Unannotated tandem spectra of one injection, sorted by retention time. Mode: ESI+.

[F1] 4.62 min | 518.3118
mz[180.9830]=174; mz[360.3286]=999; mz[458.3028]=46; mz[483.3762]=32; mz[518.3071]=541

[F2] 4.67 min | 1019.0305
mz[343.3473]=38; mz[344.3487]=999; mz[344.3700]=199; mz[681.3643]=72; mz[681.6406]=36; mz[681.6796]=757; mz[681.7073]=324; mz[681.7455]=54; mz[957.0505]=43; mz[957.2797]=64

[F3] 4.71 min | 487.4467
mz[59.0622]=720; mz[116.9675]=60; mz[209.2035]=53; mz[232.9825]=204; mz[252.2064]=29; mz[270.2430]=911; mz[323.2343]=100; mz[324.9065]=67; mz[324.9144]=233; mz[339.0210]=298; mz[412.1424]=150; mz[427.0107]=678; mz[445.0145]=156; mz[469.3605]=250; mz[469.3796]=160; mz[470.3899]=80; mz[470.4178]=621; mz[470.4725]=160; mz[487.4431]=999

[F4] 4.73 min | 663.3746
mz[59.0631]=36; mz[184.0710]=896; mz[185.0782]=323; mz[186.0774]=51; mz[186.0909]=91; mz[469.4547]=33; mz[495.2657]=171; mz[551.3077]=77; mz[551.3348]=100; mz[605.3073]=70; mz[605.3259]=119; mz[607.3984]=45; mz[627.4384]=38; mz[645.5067]=38; mz[646.5038]=77; mz[661.4219]=64; mz[663.3699]=999

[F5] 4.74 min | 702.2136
mz[73.0451]=32; mz[149.0484]=22; mz[207.0319]=34; mz[221.0770]=13; mz[223.0621]=123; mz[223.0887]=37; mz[225.0482]=13; mz[266.9998]=93; mz[281.0483]=170; mz[297.0790]=106; mz[315.1012]=42; mz[324.9935]=21; mz[341.0119]=164; mz[341.0261]=119; mz[355.0701]=602; mz[371.0974]=515; mz[429.0573]=18; mz[429.0941]=339; mz[443.7139]=25; mz[445.1166]=349; mz[445.1457]=12; mz[503.3029]=26; mz[519.1523]=47; mz[643.2839]=270; mz[643.3053]=70; mz[643.3490]=27; mz[644.2747]=42; mz[644.3048]=157; mz[644.3307]=37; mz[651.1251]=30; mz[667.1481]=25; mz[667.1784]=107; mz[702.2177]=999

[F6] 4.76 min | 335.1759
mz[57.0703]=28; mz[57.0757]=14; mz[128.9534]=63; mz[215.1410]=41; mz[223.0554]=194; mz[227.0856]=28; mz[227.1133]=28; mz[233.9865]=57; mz[271.2064]=266; mz[279.1044]=93; mz[335.1738]=999

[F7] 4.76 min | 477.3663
mz[147.0190]=21; mz[147.1163]=38; mz[159.0833]=34; mz[193.0428]=61; mz[205.0430]=24; mz[213.1669]=56; mz[215.1434]=144; mz[223.0501]=240; mz[231.1670]=22; mz[243.1739]=48; mz[271.2064]=237; mz[279.1156]=403; mz[297.1219]=35; mz[305.0320]=192; mz[335.1780]=608; mz[361.0984]=477; mz[417.1569]=999

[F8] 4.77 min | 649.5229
mz[86.0935]=10; mz[184.0721]=430; mz[186.0750]=19; mz[643.2596]=26; mz[643.2960]=224; mz[649.5305]=999

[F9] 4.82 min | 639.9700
mz[223.0515]=61; mz[224.0546]=39; mz[271.2041]=29; mz[272.2086]=40; mz[279.1140]=47; mz[280.1173]=51; mz[335.1761]=45; mz[336.1798]=61; mz[337.1815]=29; mz[453.1203]=48; mz[454.1260]=96; mz[455.1287]=55; mz[509.1850]=94; mz[510.1881]=328; mz[511.1897]=238; mz[565.2489]=29; mz[566.2510]=212; mz[567.2531]=218; mz[621.3165]=24; mz[622.3121]=637; mz[623.3148]=999

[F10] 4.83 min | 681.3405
mz[59.0627]=33; mz[223.0515]=28; mz[271.2055]=29; mz[279.1144]=38; mz[335.1782]=53; mz[453.1227]=67; mz[509.1851]=278; mz[565.2473]=212; mz[621.3077]=999; mz[622.3140]=44

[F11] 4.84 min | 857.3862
mz[116.9685]=34; mz[195.0356]=220; mz[237.0826]=999

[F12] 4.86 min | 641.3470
mz[455.1302]=30; mz[456.1317]=28; mz[510.1884]=26; mz[511.1904]=106; mz[512.1934]=162; mz[567.2529]=52; mz[568.2556]=155; mz[623.3162]=53; mz[624.3206]=999; mz[641.3442]=168

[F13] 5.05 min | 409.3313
mz[57.0738]=68; mz[59.0605]=72; mz[71.0871]=62; mz[85.1029]=50; mz[99.1198]=40; mz[149.0237]=183; mz[150.0276]=102; mz[151.0729]=131; mz[163.0751]=39; mz[165.0906]=86; mz[167.0355]=35; mz[177.0867]=49; mz[177.0986]=123; mz[179.1107]=53; mz[181.0861]=59; mz[189.0435]=37; mz[191.1040]=93; mz[195.1107]=47; mz[201.1254]=43; mz[215.1359]=74; mz[233.1410]=41; mz[233.1553]=31; mz[237.1466]=41; mz[251.1617]=43; mz[265.1709]=33; mz[279.1997]=216; mz[289.2240]=52; mz[293.2150]=35; mz[307.2331]=47; mz[321.2497]=48; mz[335.2563]=99; mz[349.0544]=50; mz[373.3175]=156; mz[391.3426]=67; mz[392.2878]=140; mz[409.3340]=999

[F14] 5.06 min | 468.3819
mz[57.0752]=30; mz[59.0597]=31; mz[89.0618]=122; mz[107.0663]=59; mz[133.0817]=58; mz[283.1739]=303; mz[283.2022]=56; mz[297.1310]=35; mz[331.3233]=999; mz[397.3964]=40; mz[415.3144]=27; mz[433.4144]=28; mz[451.3291]=43; mz[451.3671]=279

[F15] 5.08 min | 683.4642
mz[59.0637]=69; mz[384.2293]=28; mz[488.9535]=16; mz[494.3999]=31; mz[563.2879]=75; mz[580.3184]=26; mz[622.2876]=9; mz[622.3194]=59; mz[623.2885]=106; mz[623.3374]=88; mz[623.4023]=44; mz[623.4270]=18; mz[623.4517]=44; mz[625.3596]=35; mz[666.4266]=49; mz[681.2824]=46; mz[683.4627]=999

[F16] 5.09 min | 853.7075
mz[117.0925]=30; mz[175.1328]=108; mz[233.1734]=65; mz[291.2185]=47; mz[349.2600]=44; mz[541.3942]=999; mz[836.6846]=372; mz[853.7120]=711

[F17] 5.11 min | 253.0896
mz[59.0628]=438; mz[88.9371]=35; mz[114.9521]=29; mz[116.9680]=748; mz[134.9778]=55; mz[152.9884]=28; mz[195.0363]=999; mz[253.0891]=144

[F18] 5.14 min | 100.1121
mz[53.0409]=39; mz[55.0570]=999; mz[83.0876]=788; mz[100.1142]=604

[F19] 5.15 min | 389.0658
mz[116.9685]=292; mz[134.9795]=39; mz[152.9893]=20; mz[195.0368]=999; mz[371.0541]=243; mz[389.0678]=74

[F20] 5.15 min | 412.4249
mz[57.0726]=85; mz[59.0635]=813; mz[83.0864]=34; mz[83.0898]=68; mz[100.1151]=388; mz[148.8891]=103; mz[148.8939]=68; mz[149.0246]=256; mz[195.0320]=52; mz[205.1912]=54; mz[217.0205]=620; mz[218.0191]=629; mz[232.9836]=999; mz[233.0080]=128; mz[279.0866]=62; mz[293.0064]=784; mz[294.0025]=128; mz[311.0271]=99; mz[352.0388]=208; mz[352.0511]=316; mz[395.2430]=260; mz[395.2739]=149; mz[395.2983]=56; mz[412.4222]=561

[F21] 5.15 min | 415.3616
mz[59.0611]=20; mz[85.0611]=97; mz[85.0722]=73; mz[121.0930]=115; mz[123.0797]=58; mz[151.0788]=999; mz[177.1021]=436; mz[191.1061]=145; mz[221.0811]=136; mz[221.0943]=331; mz[232.9911]=240; mz[234.8931]=161; mz[234.9913]=201; mz[239.2346]=243; mz[341.2964]=851; mz[341.3185]=121; mz[359.3191]=298; mz[397.3263]=52; mz[397.3631]=314; mz[398.3115]=157

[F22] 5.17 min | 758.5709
mz[184.0730]=195; mz[371.0609]=19; mz[514.4697]=39; mz[515.4647]=47; mz[638.4547]=21; mz[639.4567]=107; mz[697.5311]=30; mz[698.5329]=506; mz[700.5095]=26; mz[706.5121]=12; mz[758.5659]=999

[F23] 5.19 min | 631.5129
mz[146.9804]=38; mz[253.0904]=98; mz[275.1795]=38; mz[302.1876]=45; mz[358.2512]=477; mz[376.2592]=999; mz[437.3156]=36; mz[437.3620]=36; mz[512.4130]=39; mz[571.3806]=41; mz[572.3654]=147; mz[572.3878]=254; mz[614.4777]=324; mz[614.5082]=98; mz[631.5042]=520

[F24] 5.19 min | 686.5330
mz[184.0726]=390; mz[492.4691]=20; mz[492.4800]=34; mz[514.4636]=255; mz[638.4186]=62; mz[638.4567]=341; mz[639.4440]=23; mz[675.5432]=999; mz[676.5444]=32; mz[686.5367]=200

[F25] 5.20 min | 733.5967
mz[184.0742]=376; mz[675.5438]=999; mz[733.5914]=157

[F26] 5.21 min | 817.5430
mz[163.1095]=51; mz[184.0700]=26; mz[195.0368]=40; mz[196.0398]=15; mz[219.1751]=112; mz[444.2191]=28; mz[470.2236]=41; mz[475.2473]=17; mz[503.2940]=77; mz[514.4562]=40; mz[526.2869]=24; mz[576.2637]=103; mz[576.2897]=50; mz[614.3228]=22; mz[632.3376]=271; mz[638.4519]=58; mz[688.3943]=481; mz[688.6326]=11; mz[692.5082]=11; mz[697.5106]=98; mz[697.5364]=43; mz[697.5645]=25; mz[713.4989]=64; mz[713.5361]=14; mz[731.4888]=36; mz[731.5178]=16; mz[744.4127]=22; mz[744.4572]=107; mz[757.3953]=12; mz[757.5321]=96; mz[758.5688]=15; mz[759.5689]=66; mz[783.5493]=24; mz[799.5688]=12; mz[800.5186]=58; mz[817.5468]=999

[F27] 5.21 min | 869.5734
mz[184.0729]=197; mz[675.5446]=999; mz[869.5765]=141

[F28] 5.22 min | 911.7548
mz[117.0904]=37; mz[175.1338]=65; mz[233.1760]=68; mz[291.2185]=36; mz[349.2644]=36; mz[597.5187]=21; mz[599.4377]=999; mz[675.5422]=40; mz[894.7288]=381; mz[911.7461]=993

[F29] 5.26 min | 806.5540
mz[184.0734]=235; mz[550.3505]=21; mz[606.4081]=13; mz[660.4582]=19; mz[661.4682]=350; mz[662.4798]=10; mz[689.4638]=21; mz[690.4724]=35; mz[693.4576]=16; mz[706.4667]=24; mz[760.5533]=17; mz[806.5552]=999

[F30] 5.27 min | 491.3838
mz[59.0632]=999; mz[100.1114]=129; mz[101.1172]=26; mz[195.0332]=247; mz[297.1850]=133; mz[431.0209]=214; mz[491.3806]=706

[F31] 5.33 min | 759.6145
mz[184.0735]=311; mz[701.5582]=999; mz[759.6070]=173

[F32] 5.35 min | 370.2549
mz[55.0580]=7; mz[59.0583]=7; mz[71.0871]=8; mz[82.0668]=9; mz[86.0968]=34; mz[104.1067]=15; mz[118.9196]=35; mz[162.9462]=347; mz[180.9521]=26; mz[180.9630]=19; mz[184.0706]=45; mz[222.0271]=165; mz[240.0377]=29; mz[262.2555]=159; mz[262.2895]=31; mz[264.2761]=8; mz[294.2135]=33; mz[331.7114]=9; mz[335.3081]=17; mz[353.2192]=27; mz[353.3386]=196; mz[361.2570]=287; mz[370.2575]=999

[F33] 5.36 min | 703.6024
mz[125.0002]=29; mz[184.0739]=999; mz[185.0769]=333; mz[186.0779]=150; mz[685.5563]=34; mz[701.3145]=20

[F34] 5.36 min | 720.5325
mz[86.0962]=159; mz[100.1138]=408; mz[184.0726]=999; mz[185.0814]=270; mz[219.1783]=50; mz[262.2544]=92; mz[262.2684]=110; mz[280.2684]=95; mz[461.7746]=97; mz[461.7916]=110; mz[500.4593]=51; mz[500.4832]=926; mz[500.5185]=76; mz[501.4637]=127; mz[501.4906]=76; mz[518.4583]=77; mz[518.4915]=660; mz[518.5108]=376; mz[621.3127]=170; mz[621.3549]=57; mz[621.3778]=85; mz[650.4047]=116; mz[650.4182]=217; mz[650.4510]=58; mz[654.4014]=131; mz[661.4792]=117; mz[680.4283]=74; mz[680.4463]=454; mz[690.9999]=558; mz[691.0256]=89; mz[701.5704]=90; mz[718.2075]=182; mz[718.2486]=228

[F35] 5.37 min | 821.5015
mz[184.0758]=38; mz[217.0126]=25; mz[219.1758]=59; mz[220.1792]=31; mz[304.0342]=25; mz[540.4791]=100; mz[664.4695]=228; mz[664.5009]=57; mz[701.5635]=116; mz[718.4174]=23; mz[721.2478]=38; mz[723.5417]=999; mz[723.5997]=38; mz[724.5358]=42; mz[725.5771]=23; mz[739.5174]=50; mz[799.5116]=40; mz[821.4934]=346

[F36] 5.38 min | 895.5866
mz[184.0741]=208; mz[701.5609]=999; mz[895.5912]=188

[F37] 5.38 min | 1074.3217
mz[540.4662]=106; mz[540.4966]=30; mz[541.4803]=36; mz[664.4726]=240; mz[665.4499]=23; mz[665.4753]=26; mz[665.5024]=28; mz[723.5441]=999; mz[724.5439]=357; mz[724.5716]=90; mz[1074.3231]=525

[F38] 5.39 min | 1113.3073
mz[184.0792]=24; mz[540.4850]=39; mz[664.4493]=139; mz[665.4783]=118; mz[701.5563]=89; mz[723.5414]=999; mz[724.5194]=67; mz[724.5631]=148; mz[800.5056]=28; mz[802.5009]=147; mz[863.5221]=22; mz[1052.7604]=24; mz[1082.3030]=136; mz[1082.3433]=33; mz[1082.8280]=85; mz[1113.3048]=791

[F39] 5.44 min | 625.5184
mz[59.0631]=12; mz[95.0864]=8; mz[116.9685]=29; mz[133.1008]=6; mz[152.9899]=6; mz[175.1344]=7; mz[195.0358]=287; mz[195.0586]=6; mz[195.0717]=20; mz[218.8755]=6; mz[237.0821]=218; mz[269.2246]=14; mz[339.2712]=8; mz[339.2903]=43; mz[371.0656]=12; mz[431.1082]=77; mz[547.2997]=6; mz[565.1131]=6; mz[572.4777]=6; mz[590.5300]=9; mz[607.4774]=6; mz[608.4361]=10; mz[625.5181]=999

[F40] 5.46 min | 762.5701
mz[184.0740]=288; mz[576.5214]=20; mz[621.4966]=20; mz[704.5248]=999; mz[704.5957]=36; mz[724.5423]=20; mz[762.5790]=661

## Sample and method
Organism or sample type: Homo sapiens
Method: QTOF positive mode
Clinical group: treatment-resistant depression
Material: blood plasma
Time: about 3 weeks, before tenth ECT
Treatment: electroconvulsive therapy
Project: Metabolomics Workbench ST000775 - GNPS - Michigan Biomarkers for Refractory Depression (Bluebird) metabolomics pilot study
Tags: Metabolomics Workbench, ST000775, MS analysis
